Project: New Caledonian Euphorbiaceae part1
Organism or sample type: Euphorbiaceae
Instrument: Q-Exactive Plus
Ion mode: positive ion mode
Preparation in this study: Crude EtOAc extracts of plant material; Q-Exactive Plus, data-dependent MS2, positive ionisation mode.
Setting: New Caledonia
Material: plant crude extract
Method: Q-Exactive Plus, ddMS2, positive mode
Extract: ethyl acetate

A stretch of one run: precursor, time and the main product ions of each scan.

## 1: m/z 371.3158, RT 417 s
55.055  14
57.071  23
67.055  54
69.070  30
71.086  38
81.070  91
83.086  29
85.102  37
89.060  15
93.070  24
95.086  100
99.081  24
107.086  16
109.101  42
113.096  16
119.086  14
121.101  21
123.117  20
133.101  16
135.117  14
161.133  20
174.990  14
185.010  23
189.006  31
203.021  19
268.263  30
270.076  14
283.264  31

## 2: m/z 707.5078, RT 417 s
63.934  6
81.070  4
95.086  4
337.235  100
338.238  10
393.261  54
394.263  7
707.503  44

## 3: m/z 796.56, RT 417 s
138.028  14
198.050  5
211.058  12
295.151  8
305.245  7
323.183  6
349.199  10
350.202  5
365.266  25
366.270  10
379.208  5
421.293  13
422.294  5
437.288  21
438.290  9
493.314  100
494.317  50
507.328  14
508.331  7
521.346  6
535.360  26
536.364  12
549.375  25
550.378  16
563.392  17
564.396  8
677.453  6
796.549  8

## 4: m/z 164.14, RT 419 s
72.938  19
90.948  8
113.964  75
131.974  22
164.143  100

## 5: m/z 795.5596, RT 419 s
79.016  5
138.029  9
139.036  5
184.073  5
211.057  8
221.151  6
251.161  7
262.252  6
295.152  6
305.244  5
323.183  7
349.199  8
365.266  68
366.269  8
379.205  5
421.292  48
422.297  8
437.289  7
461.322  6
493.313  100
494.316  16
507.331  11
535.360  27
549.377  25
563.393  17
591.424  5
633.433  20
677.455  6

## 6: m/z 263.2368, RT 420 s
55.055  10
57.071  13
67.055  74
69.070  22
71.086  9
79.055  13
81.070  100
83.086  19
91.055  10
93.070  22
95.086  89
97.101  11
105.070  9
107.086  16
109.101  53
119.086  13
121.101  21
123.117  25
133.101  17
135.117  12
137.132  10
147.117  13
149.132  9
161.132  13
163.148  10
175.148  9
245.226  17
263.236  19

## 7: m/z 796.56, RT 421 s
138.029  13
198.050  6
211.057  13
235.130  13
291.156  14
295.151  8
323.182  7
349.198  10
365.266  93
366.269  33
421.293  56
422.296  24
437.288  17
438.289  7
493.313  100
494.316  49
507.330  10
508.331  8
535.360  19
536.364  13
549.376  21
550.380  16
563.392  15
564.396  8
633.433  89
634.436  73
635.441  12
677.460  7

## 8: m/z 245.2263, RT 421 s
55.055  8
57.071  12
67.055  37
69.070  20
79.055  22
81.070  55
83.086  12
91.055  29
93.070  44
95.086  63
105.070  24
107.086  39
109.101  27
119.086  40
121.101  73
123.117  14
133.101  71
135.117  32
137.132  10
147.117  53
149.132  28
151.148  8
161.132  92
163.148  46
175.148  47
189.164  20
203.179  10
245.226  100

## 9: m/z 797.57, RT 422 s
235.131  5
365.266  29
366.270  26
367.273  5
421.293  15
422.296  16
423.300  4
493.314  11
494.317  18
495.320  5
536.364  4
550.379  5
564.396  4
633.433  22
634.437  100
635.440  39
636.444  5
648.454  5

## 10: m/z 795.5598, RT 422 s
235.130  5
291.157  4
365.267  32
421.293  20
493.314  15
633.434  100
634.437  22

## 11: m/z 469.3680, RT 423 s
69.071  13
79.055  6
81.070  23
83.086  6
93.070  19
95.086  20
99.045  6
105.070  4
107.086  67
109.102  12
111.081  5
119.086  6
121.101  31
123.117  9
133.101  7
135.117  17
145.101  5
147.117  14
149.132  16
159.117  7
161.132  6
163.148  100
164.151  9
173.132  6
175.112  5
187.148  5
199.148  5
235.169  4

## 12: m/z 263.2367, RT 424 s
55.055  13
57.070  12
67.055  65
69.070  24
79.055  14
81.070  100
83.086  17
91.054  10
93.070  22
95.086  96
97.065  9
97.101  11
105.070  9
107.086  17
109.101  54
119.086  13
121.101  22
123.117  26
133.101  17
135.117  11
137.133  10
147.117  12
149.132  10
161.132  13
163.148  10
175.148  10
245.226  17
263.236  20

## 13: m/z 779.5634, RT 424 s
81.070  1
86.097  1
95.086  4
184.073  11
365.266  15
366.271  2
379.247  2
381.260  26
382.266  2
421.292  8
422.297  2
437.287  17
438.292  3
631.455  4
647.449  2
648.454  12
649.460  9
779.563  100

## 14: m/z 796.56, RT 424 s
365.266  11
421.293  6
493.312  5
633.433  100
634.437  65
635.440  11
647.452  5

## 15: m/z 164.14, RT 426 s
72.938  21
90.948  8
113.964  81
131.974  24
164.143  100

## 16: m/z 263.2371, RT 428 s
55.055  11
57.071  14
67.055  76
69.070  22
79.055  15
81.070  95
83.086  20
93.070  24
95.086  100
97.065  9
97.102  11
105.070  9
107.086  21
109.101  60
119.086  15
121.101  25
123.117  26
133.101  19
135.117  13
137.132  9
147.117  15
149.133  12
151.148  9
161.133  13
163.148  9
175.149  9
245.226  18
263.237  24

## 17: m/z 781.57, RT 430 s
86.097  15
125.000  6
184.073  100
365.266  9
366.270  12
381.261  17
382.264  15
421.292  6
422.296  7
437.287  7
438.290  8
650.465  4
781.570  54

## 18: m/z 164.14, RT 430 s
72.938  20
90.948  9
113.964  79
131.974  23
164.143  100

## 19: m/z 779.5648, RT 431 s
118.086  2
184.073  4
365.266  17
366.272  2
381.261  37
382.263  5
421.291  9
437.287  18
438.292  3
649.462  4
779.564  100

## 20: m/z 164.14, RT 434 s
72.938  21
90.948  9
113.964  79
131.974  23
164.143  100

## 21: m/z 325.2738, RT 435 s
55.055  7
57.071  4
67.055  26
69.070  11
71.086  100
79.055  6
81.070  42
83.086  13
85.102  4
91.055  4
93.070  12
95.086  45
97.102  7
99.081  65
107.086  9
109.101  28
119.086  5
121.101  13
123.117  10
127.112  4
133.101  7
135.117  11
147.117  5
149.132  5
175.148  11
193.159  8
209.190  4

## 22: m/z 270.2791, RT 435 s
57.071  76
71.086  89
158.154  100
159.157  6
270.279  99

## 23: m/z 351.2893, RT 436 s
55.055  30
57.071  33
67.055  43
69.070  55
71.086  58
79.055  22
81.070  89
83.086  42
85.102  65
93.070  46
95.086  100
97.065  19
97.101  34
99.081  35
107.086  42
109.101  49
113.096  37
119.085  16
121.101  47
123.117  18
133.101  17
135.117  29
139.111  53
153.021  20
174.990  16
177.164  16
189.005  20
235.206  16

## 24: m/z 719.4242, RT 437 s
81.070  1
94.027  1
95.086  1
163.048  1
301.176  1
370.199  8
371.203  1
441.236  19
442.240  3
719.424  100

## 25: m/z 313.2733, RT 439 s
55.055  9
57.034  32
57.071  100
67.055  14
69.070  15
71.086  76
81.070  22
83.086  21
85.102  46
89.060  6
95.086  36
97.101  10
103.076  4
109.101  18
123.117  6
313.274  14

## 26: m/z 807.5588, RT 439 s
184.073  7
319.225  9
337.235  20
347.256  6
365.266  19
393.261  8
403.282  4
421.292  13
717.527  100
718.532  29
761.554  7
807.564  7

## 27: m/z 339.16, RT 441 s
132.996  17
142.980  8
144.996  13
155.016  14
156.996  12
159.011  24
167.016  12
169.032  19
171.011  21
172.990  25
173.027  18
174.990  12
176.985  56
181.032  11
183.048  13
184.991  10
185.027  18
187.006  42
189.006  18
190.009  11
191.001  100
201.022  19
203.001  13
205.017  27
213.021  12
217.017  10
227.037  20
241.053  12

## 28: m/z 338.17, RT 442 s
131.000  18
143.000  15
153.021  13
155.000  14
157.016  24
165.021  14
167.037  20
169.016  21
170.995  28
171.031  16
172.990  14
174.990  62
176.986  24
181.052  13
183.032  14
185.011  38
187.007  17
189.006  100
190.009  12
191.001  42
199.027  16
203.021  24
205.016  10
211.027  11
225.042  18
226.048  10
227.038  11
239.058  11

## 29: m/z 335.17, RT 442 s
55.935  5
72.938  8
81.070  5
90.948  8
95.086  4
151.021  5
172.990  5
179.052  4
187.005  4
189.005  5
189.036  5
201.020  5
201.037  4
203.052  5
215.052  7
237.057  18
241.049  6
243.066  7
255.066  19
275.073  5
281.099  11
283.115  20
285.129  9
329.119  13
331.135  51
332.136  6
333.151  100
335.167  68

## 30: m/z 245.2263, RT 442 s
55.055  11
57.071  21
67.055  26
69.070  17
71.086  9
79.055  17
81.070  52
83.086  11
91.055  28
93.070  37
95.086  51
105.070  37
107.086  33
109.101  38
119.086  62
121.101  48
123.117  16
133.101  80
135.117  35
137.132  11
147.117  71
149.132  34
161.132  66
163.148  33
175.148  49
189.163  29
203.179  14
245.226  100

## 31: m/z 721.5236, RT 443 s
81.070  6
83.011  8
153.088  6
189.005  11
191.001  8
205.017  5
221.151  15
235.131  21
305.245  8
347.256  7
361.271  7
365.266  100
366.270  12
391.283  7
463.340  21
475.375  10
477.354  16
559.397  9

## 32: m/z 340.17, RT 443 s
64.081  8
132.996  15
142.980  8
144.996  16
155.016  10
156.996  10
159.011  22
167.016  9
169.032  17
171.011  21
172.990  17
173.027  17
176.985  49
181.032  8
183.047  11
184.990  7
185.027  15
187.006  32
188.985  7
191.001  100
192.004  14
192.999  14
201.022  16
203.001  15
205.016  24
213.022  9
217.017  8
227.037  14

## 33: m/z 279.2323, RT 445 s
55.055  11
57.070  6
67.055  83
69.071  17
71.086  7
79.055  7
81.070  100
83.086  12
85.102  6
91.055  5
93.070  11
95.086  85
97.101  6
99.081  6
105.070  5
107.086  11
109.101  30
119.086  8
121.102  10
123.117  16
131.086  6
133.101  8
135.117  9
137.132  9
147.117  7
149.024  10
149.133  7
173.133  5

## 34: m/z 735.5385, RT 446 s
95.086  1
337.236  16
338.240  1
365.267  12
366.271  1
393.262  8
421.293  8
605.441  7
606.445  3
621.444  1
735.540  100

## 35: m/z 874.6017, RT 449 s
63.996  6
81.070  5
152.032  5
347.255  11
365.266  28
403.282  9
421.292  15
476.297  15
532.324  6
745.558  100
746.562  31
874.601  18

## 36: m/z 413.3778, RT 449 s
57.071  42
69.070  50
71.086  44
81.070  73
83.086  39
93.070  28
95.086  83
97.102  37
105.070  48
107.086  37
109.101  45
111.117  23
119.086  23
121.101  30
123.117  35
133.101  45
135.117  36
145.101  39
147.117  38
159.117  100
161.132  39
173.132  47
187.148  25
201.164  26
213.163  24
255.210  25
395.366  51
413.374  26

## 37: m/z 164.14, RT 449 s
72.938  21
90.948  8
113.964  77
131.974  22
164.143  100

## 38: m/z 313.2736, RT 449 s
55.055  10
57.034  29
57.071  100
67.055  15
69.070  19
71.086  74
81.070  21
83.086  18
85.102  45
89.060  6
90.055  11
95.086  38
97.101  12
109.101  19
123.117  6
218.868  8
308.899  5
313.275  9

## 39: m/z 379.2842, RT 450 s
55.055  14
57.071  11
67.055  74
69.070  25
71.086  5
79.055  17
81.070  100
83.086  18
91.054  10
93.070  24
95.086  85
96.089  4
97.101  9
105.070  11
107.086  17
109.101  39
117.054  6
119.086  8
121.101  17
123.117  18
133.101  11
135.117  9
137.132  6
147.116  7
161.132  6
175.148  4
263.236  5

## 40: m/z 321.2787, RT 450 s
55.055  7
63.979  4
67.055  67
69.070  12
79.055  5
81.070  96
83.086  13
93.070  9
95.086  100
97.101  6
107.086  9
109.101  45
119.086  5
121.101  13
123.117  20
131.085  5
133.101  5
135.117  7
137.132  8
145.101  4
149.132  5
173.132  5

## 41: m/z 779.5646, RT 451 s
81.070  3
95.086  3
184.073  8
365.266  14
381.261  60
382.264  8
421.292  9
437.287  24
438.290  4
649.463  3
779.563  100

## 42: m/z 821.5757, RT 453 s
81.070  4
184.074  4
347.255  14
365.266  39
366.269  4
403.282  9
421.293  23
615.454  4
745.558  100
746.562  34
821.577  6

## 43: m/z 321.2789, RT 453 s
55.055  9
57.071  5
67.055  62
69.071  13
79.055  7
81.070  94
83.086  13
93.070  11
95.086  100
96.089  4
97.102  7
107.086  10
109.101  43
119.085  5
121.101  12
123.117  16
131.085  6
133.101  5
135.117  10
137.133  6
145.102  5
149.133  6
151.148  5
173.133  4

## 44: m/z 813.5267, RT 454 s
95.086  6
138.029  12
184.074  13
198.050  6
211.058  9
253.104  5
262.253  9
295.152  6
305.245  6
323.182  6
349.199  13
365.267  54
366.270  9
379.207  5
415.200  6
421.293  37
422.294  6
437.288  15
461.324  5
493.314  100
494.318  18
507.330  10
535.362  23
549.378  24
550.376  6
563.392  14
633.434  55
634.438  12

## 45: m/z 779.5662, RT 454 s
95.086  2
146.982  2
184.074  8
365.266  13
381.262  49
382.263  6
421.293  6
437.289  23
438.294  3
493.317  4
649.465  4
779.566  100

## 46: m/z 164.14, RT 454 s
72.938  19
90.948  8
113.964  72
131.974  21
164.144  100

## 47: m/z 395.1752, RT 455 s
69.070  4
81.070  5
95.086  4
98.097  100
182.154  15
311.117  53
312.120  5

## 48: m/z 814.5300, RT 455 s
138.029  5
184.073  9
347.255  4
349.198  6
365.266  30
366.268  8
403.279  5
421.292  16
422.295  6
475.302  11
476.307  5
493.313  18
494.317  7
563.386  6
633.433  100
634.436  54
635.440  8

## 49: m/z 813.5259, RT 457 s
138.029  4
184.073  4
235.131  4
347.256  5
365.266  24
421.293  18
475.303  20
493.314  4
517.350  5
531.367  4
633.434  100
634.437  25

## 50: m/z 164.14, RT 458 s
72.938  18
90.948  8
113.964  69
131.974  21
164.143  100

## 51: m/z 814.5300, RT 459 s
64.048  9
184.073  12
235.130  5
347.255  7
365.266  23
366.269  6
403.282  7
421.292  13
422.295  4
475.302  14
476.308  7
615.420  5
633.433  100
634.436  60
635.438  10
